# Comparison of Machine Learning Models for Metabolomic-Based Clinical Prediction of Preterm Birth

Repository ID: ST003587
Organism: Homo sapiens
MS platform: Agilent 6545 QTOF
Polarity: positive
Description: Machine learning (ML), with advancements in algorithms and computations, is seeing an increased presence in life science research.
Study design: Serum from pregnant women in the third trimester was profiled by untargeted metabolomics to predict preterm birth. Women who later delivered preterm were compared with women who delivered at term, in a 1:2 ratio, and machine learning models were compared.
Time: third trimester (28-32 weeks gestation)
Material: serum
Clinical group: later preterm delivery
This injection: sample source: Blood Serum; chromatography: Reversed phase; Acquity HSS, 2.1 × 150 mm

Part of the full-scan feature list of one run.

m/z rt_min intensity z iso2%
157.083 0.75 1.4e3 - -
100.024 0.76 7.1e3 1 13
82.014 0.76 6.1e3 1 14
73.532 0.76 2.1e3 - -
86.993 0.76 5.4e3 - -
105.003 0.76 3.9e3 - -
77.008 0.76 1.4e3 - -
147.113 0.77 1.2e4 1 -
130.086 0.77 4.2e3 - -
309.165 0.77 1.9e3 - -
168.077 0.78 3.9e3 - -
140.068 0.78 5.4e3 - -
170.092 0.79 1.4e3 - -
288.921 0.79 1.3e3 - -
189.160 0.81 1.9e3 - -
90.976 0.82 1.9e4 - -
191.077 0.82 3.3e3 - -
219.083 0.82 1.0e4 1 -
175.119 0.82 9.3e3 1 -
197.101 0.82 5.4e3 1 -
158.964 0.83 2.1e4 1 -
294.939 0.83 9.4e3 - -
974.810 0.83 2.3e3 - -
226.952 0.84 1.7e5 1 -
430.913 0.84 2.6e4 1 1
362.926 0.84 2.2e4 1 -
498.900 0.84 1.5e4 1 -
566.887 0.84 1.3e4 1 -
634.875 0.84 1.3e4 1 -
702.862 0.84 1.2e4 1 -
770.849 0.84 9.0e3 1 -
838.836 0.84 6.9e3 1 -
242.925 0.84 5.7e3 - -
906.823 0.84 3.8e3 1 -
446.886 0.84 1.3e3 - -
378.899 0.84 1.3e3 - -
348.079 0.85 4.8e4 1 -
296.066 0.85 1.9e4 1 5
454.202 0.85 1.5e3 - -
537.195 0.86 8.9e4 1 -
605.181 0.86 1.1e4 - -
416.066 0.86 5.6e3 1 -
484.053 0.86 3.2e3 1 -
488.871 0.87 1.8e3 - -
556.858 0.87 1.5e3 - -
624.845 0.87 1.3e3 - -
692.833 0.87 1.3e3 - -
420.884 0.87 2.9e3 - -
352.896 0.87 2.5e3 - -
191.040 0.87 1.6e3 - -
216.923 0.88 1.2e4 - -
218.920 0.88 3.5e3 - -
280.093 0.88 3.9e5 1 1
104.107 0.88 2.4e5 1 -
537.194 0.88 4.6e4 - -
184.094 0.88 2.2e4 - -
221.018 0.88 4.2e3 - -
406.038 0.88 1.2e3 - -
80.947 0.89 2.5e3 - -
258.111 0.90 3.3e5 1 1
162.113 0.90 3.8e5 1 -
227.125 0.91 1.1e4 1 -
383.115 0.91 2.0e3 - -
114.067 0.92 1.3e5 - -
256.821 0.92 1.7e3 - -
156.042 0.92 1.3e3 - -
338.050 0.92 7.1e3 1 25
184.095 0.92 5.0e3 - -
136.048 0.93 3.8e4 1 10
146.118 0.93 8.1e3 1 -
141.069 0.93 2.4e3 - -
154.059 0.93 1.6e3 - -
140.069 0.93 6.4e4 - -
203.053 0.93 4.4e4 1 -
115.036 0.94 2.9e4 1 -
215.070 0.94 4.1e4 1 -
214.073 0.94 6.9e3 - -
166.084 0.95 5.0e4 1 -
237.051 0.95 1.3e3 - -
144.102 0.96 8.6e4 1 -
118.123 0.97 4.3e4 1 -
132.077 0.97 3.5e4 1 -
115.069 0.97 3.4e3 - -
170.082 0.97 1.2e3 - -
214.141 0.98 1.5e3 - -
160.134 0.98 1.6e4 1 -
302.130 0.98 2.9e3 - -
233.063 0.99 4.6e3 1 -
203.140 0.99 2.0e3 - -
113.108 0.99 1.6e3 - -
192.160 0.99 3.3e5 1 -
189.074 0.99 3.2e5 1 1
202.181 0.99 2.4e5 1 1
174.149 0.99 1.4e4 1 -
199.117 0.99 5.8e3 - -
132.101 0.99 1.8e3 - -
120.065 0.99 1.7e3 - -
102.091 0.99 1.5e3 - -
118.086 1.00 1.4e5 1 -
186.088 1.00 9.1e3 - -
280.138 1.00 5.0e3 1 -
229.155 1.00 5.0e3 1 -
186.112 1.00 2.8e3 - -
263.109 1.00 2.3e3 - -
147.077 1.00 2.1e3 - -
205.047 1.00 1.6e3 - -
208.069 1.00 1.6e3 - -
216.098 1.00 1.4e3 - -
158.154 1.00 5.3e4 1 -
130.086 1.01 1.3e4 1 -
116.071 1.02 7.8e4 1 -
169.035 1.02 4.3e3 1 -
262.128 1.02 1.8e3 - -
148.097 1.02 2.0e3 - -
70.065 1.03 1.3e3 - -
173.092 1.03 6.7e3 1 -
213.123 1.03 1.2e3 - -
218.102 1.05 3.5e3 - -
127.047 1.07 2.6e3 - -
140.032 1.08 1.7e3 - -
202.107 1.09 1.2e3 - -
259.025 1.10 7.4e3 1 30
150.058 1.10 4.7e3 - -
223.048 1.10 1.2e3 - -
238.013 1.10 1.7e3 - -
137.045 1.11 1.2e3 - -
112.028 1.12 4.9e4 - -
103.023 1.12 2.7e3 - -
209.060 1.12 2.0e3 - -
112.530 1.13 2.6e3 - -
229.066 1.13 1.5e3 - -
94.504 1.13 2.3e3 - -
269.054 1.15 3.5e3 - -
131.002 1.15 1.7e3 - -
72.081 1.16 9.1e3 - -
86.518 1.17 7.3e3 - -
192.979 1.17 1.7e3 - -
75.010 1.18 2.2e3 - -
177.007 1.19 1.2e4 - -
140.068 1.19 5.6e3 - -
66.004 1.19 3.2e3 - -
214.141 1.20 5.1e3 - -
192.160 1.21 1.2e5 1 -
130.086 1.21 8.9e3 1 -
174.149 1.21 4.9e3 1 -
280.138 1.21 8.1e3 1 -
262.128 1.21 3.6e3 - -
140.040 1.21 1.4e3 - -
217.068 1.21 1.3e3 - -
158.154 1.22 1.9e5 1 -
150.058 1.22 3.6e4 1 4
169.035 1.22 3.4e4 1 -
173.091 1.22 8.1e3 - -
187.057 1.22 6.3e3 1 -
263.109 1.22 5.0e3 1 -
119.049 1.22 3.3e3 - -
113.107 1.22 3.2e3 - -
174.115 1.22 2.0e3 - -
220.118 1.22 1.9e3 - -
190.107 1.22 1.3e3 - -
202.181 1.23 4.1e5 1 -
182.082 1.23 1.1e5 1 -
121.051 1.23 8.0e4 1 -
229.155 1.23 2.5e4 1 -
136.075 1.23 1.9e4 1 -
294.154 1.23 1.8e4 1 2
137.045 1.23 1.3e4 1 4
130.050 1.23 1.2e4 1 -
165.054 1.23 1.2e4 1 -
156.138 1.23 1.0e4 1 -
291.104 1.23 9.1e3 1 -
102.127 1.23 8.4e3 1 -
133.032 1.23 7.8e3 1 5
213.123 1.23 7.1e3 - -
276.143 1.23 6.6e3 1 -
123.044 1.23 5.6e3 1 -
129.052 1.23 5.0e3 - -
198.074 1.23 4.9e3 1 -
276.216 1.23 4.7e3 1 -
147.044 1.23 2.6e3 - -
216.159 1.23 2.6e3 - -
241.154 1.23 2.4e3 1 -
153.065 1.23 2.4e3 - -
91.054 1.23 2.1e3 - -
316.135 1.23 2.0e3 - -
95.049 1.23 1.9e3 - -
188.128 1.23 1.9e3 - -
102.091 1.23 1.8e3 - -
186.149 1.23 1.7e3 - -
123.092 1.23 1.6e3 - -
143.117 1.23 1.6e3 - -
217.155 1.23 1.4e3 - -
344.132 1.23 1.4e3 - -
217.100 1.23 1.4e3 - -
160.133 1.23 1.3e3 - -
198.112 1.23 1.3e3 - -
180.101 1.23 1.2e3 - -
208.154 1.23 1.2e3 - -
132.102 1.23 5.7e5 1 -
86.096 1.23 6.6e4 1 -
172.066 1.23 3.1e3 - -
269.185 1.23 2.2e3 1 -
215.175 1.23 1.9e3 - -
215.016 1.23 1.8e3 - -
214.068 1.23 1.3e3 - -
320.157 1.23 1.3e3 1 -
337.146 1.24 1.4e3 - -
245.099 1.25 2.3e4 1 1
261.094 1.25 4.4e3 1 -
231.084 1.25 3.7e3 - -
228.084 1.25 2.3e3 - -
171.063 1.25 1.0e5 - -
135.003 1.25 7.4e3 - -
157.047 1.25 3.1e3 - -
159.028 1.25 3.0e3 - -
212.089 1.25 1.9e3 - -
174.992 1.25 1.4e3 - -
221.033 1.26 2.6e3 - -
175.047 1.26 2.4e3 - -
154.047 1.29 1.8e3 - -
154.029 1.30 8.9e3 - -
289.089 1.32 3.7e3 - -
215.053 1.34 2.6e3 - -
108.041 1.39 3.3e3 - -
244.994 1.42 1.2e3 - -
158.963 1.44 3.1e3 - -
155.082 1.46 1.5e3 - -
90.948 1.47 2.6e3 - -
107.951 1.49 1.8e3 - -
118.943 1.50 1.2e3 - -
113.963 1.51 7.1e3 - -
141.958 1.51 5.7e3 - -
192.980 1.51 1.6e3 - -
203.008 1.56 8.8e3 1 -
173.078 1.57 1.5e4 1 -
171.063 1.59 3.1e3 - -
213.073 1.61 1.6e3 - -
116.070 1.61 1.2e3 - -
135.946 1.62 1.2e3 - -
157.083 1.67 2.6e3 - -
68.993 1.68 1.6e3 - -
89.507 1.70 7.7e3 - -
193.997 1.70 1.2e3 - -
149.019 1.73 4.2e3 - -
154.047 1.74 1.4e4 1 -
245.099 1.74 5.2e3 - -
235.034 1.78 1.2e3 - -
121.051 1.83 4.7e4 1 -
212.089 1.83 4.0e3 - -
185.079 1.85 2.2e4 1 -
247.072 1.86 1.2e3 - -
169.047 1.91 1.3e4 1 -
140.068 1.92 1.4e4 - -
191.029 1.92 2.4e3 - -
167.031 1.95 3.3e3 - -
147.002 1.95 1.2e3 - -
100.112 1.97 1.9e3 - -
189.102 1.99 9.1e3 - -
97.008 2.03 1.3e3 - -
84.959 2.03 4.4e3 - -
198.074 2.05 1.5e3 - -
187.094 2.08 1.2e3 - -
231.084 2.09 2.0e3 - -
191.079 2.13 1.6e3 - -
99.003 2.19 1.4e3 - -
161.019 2.20 2.5e3 - -
245.099 2.22 1.1e4 1 -
78.997 2.25 2.1e3 - -
213.073 2.26 1.9e3 - -
143.067 2.26 1.9e3 - -
186.112 2.29 5.9e3 1 -
102.970 2.30 4.4e3 - -
138.091 2.30 1.8e3 - -
194.079 2.37 1.4e4 - -
157.083 2.39 3.4e3 1 -
187.094 2.40 5.5e3 1 -
209.092 2.41 1.8e3 - -
305.147 2.46 2.9e3 - -
210.050 2.46 1.3e3 - -
107.049 2.47 1.5e3 - -
166.087 2.48 4.0e5 1 -
120.081 2.48 2.2e5 1 -
103.054 2.48 1.4e4 1 -
95.049 2.48 1.6e3 - -
149.059 2.48 1.7e3 - -
131.049 2.50 1.4e3 - -
227.089 2.57 1.7e3 - -
100.076 2.61 3.4e4 1 -
213.073 2.61 1.1e4 - -
122.058 2.62 1.5e4 1 -
154.084 2.65 4.7e4 1 -
132.102 2.66 6.0e3 - -
192.063 2.69 3.0e3 - -
183.063 2.75 8.1e3 1 -
201.110 2.80 3.7e4 1 -
154.084 2.85 6.0e3 1 -
201.073 2.85 4.2e3 - -
100.076 2.85 2.0e3 - -
184.169 2.90 3.2e3 1 -
195.123 2.92 1.7e3 - -
217.105 2.93 1.3e5 1 1
157.084 2.93 4.1e4 1 -
239.138 2.94 2.6e3 - -
228.120 2.96 2.1e3 - -
138.052 2.96 1.4e3 - -
239.138 2.99 1.4e3 - -
187.094 2.99 2.6e3 - -
171.063 3.00 2.2e3 - -
268.115 3.04 1.3e3 - -
168.063 3.06 2.0e3 - -
170.118 3.06 1.9e3 - -
61.007 3.06 1.0e4 - -
171.099 3.06 1.6e3 - -
301.125 3.08 6.2e3 1 -
197.079 3.11 5.4e3 - -
201.110 3.11 1.3e5 1 1
231.170 3.12 6.8e3 1 -
157.084 3.14 7.4e4 1 -
185.042 3.18 3.3e3 - -
302.196 3.19 4.9e3 1 -
207.110 3.20 7.9e3 1 -
376.232 3.20 1.7e3 1 -
223.057 3.21 5.4e3 1 -
239.139 3.24 2.9e3 1 -
187.094 3.26 1.8e4 1 -
70.012 3.26 3.8e3 - -
140.143 3.26 1.5e3 - -
169.084 3.26 2.5e3 - -
229.068 3.28 8.7e3 1 -
332.206 3.28 1.7e3 1 -
305.147 3.29 2.6e3 - -
199.094 3.31 1.9e3 - -
243.083 3.34 1.4e3 - -
185.079 3.35 2.1e3 - -
224.090 3.38 2.3e4 1 -
243.183 3.38 3.5e3 2 -
197.079 3.38 1.5e4 1 -
303.141 3.40 5.0e3 1 -
223.108 3.40 2.3e3 - -
261.131 3.41 1.6e4 1 -
178.084 3.41 1.4e3 - -
293.147 3.42 1.5e3 - -
157.084 3.42 2.1e5 1 -
227.088 3.42 2.5e3 - -
135.101 3.42 2.4e3 - -
183.063 3.43 2.0e3 - -
263.137 3.45 6.0e3 1 -
227.083 3.46 2.1e3 - -
205.098 3.46 1.7e5 1 1
188.071 3.46 1.6e5 1 -
416.215 3.46 2.3e4 1 -
146.060 3.46 4.2e3 1 -
144.081 3.46 3.7e3 1 -
434.225 3.46 3.2e3 1 -
132.080 3.46 2.4e3 - -
221.170 3.46 2.3e3 2 -
257.099 3.46 1.5e3 - -
159.091 3.47 3.1e3 1 -
118.065 3.47 3.1e3 1 -
372.188 3.47 1.6e3 1 -
209.079 3.47 1.6e3 - -
170.060 3.47 1.4e3 - -
229.104 3.47 1.3e3 - -
223.057 3.49 4.2e3 1 -
305.156 3.49 2.4e4 1 2
219.110 3.49 2.8e3 1 -
183.099 3.49 1.9e3 - -
114.092 3.50 1.8e3 - -
231.120 3.53 2.2e3 - -
217.098 3.53 2.7e3 1 -
144.174 3.56 1.5e3 - -
241.104 3.56 1.3e3 - -
175.034 3.57 9.7e3 1 -
105.526 3.57 3.0e3 - -
169.017 3.57 1.6e3 - -
187.028 3.57 1.3e3 - -
227.089 3.58 3.3e4 1 -
151.032 3.58 1.0e4 1 -
241.155 3.58 6.8e3 1 -
261.124 3.58 2.4e3 - -
113.060 3.58 1.5e3 - -
251.175 3.59 5.9e3 1 -
300.216 3.59 3.9e3 1 -
201.109 3.59 4.1e3 - -
154.084 3.61 1.4e3 - -
239.089 3.61 1.3e3 - -
181.084 3.62 4.0e3 - -
183.063 3.63 1.9e3 - -
199.094 3.63 1.8e3 - -
114.092 3.67 6.4e4 1 -
136.073 3.67 2.3e4 1 -
379.194 3.67 6.0e4 1 1
277.152 3.70 2.9e4 1 -
256.190 3.70 2.6e3 1 -
255.170 3.70 1.4e3 - -
195.099 3.71 1.4e3 - -
305.156 3.72 6.8e3 1 -
213.110 3.72 3.6e3 1 -
231.120 3.72 1.6e3 - -
141.091 3.73 6.5e3 1 -
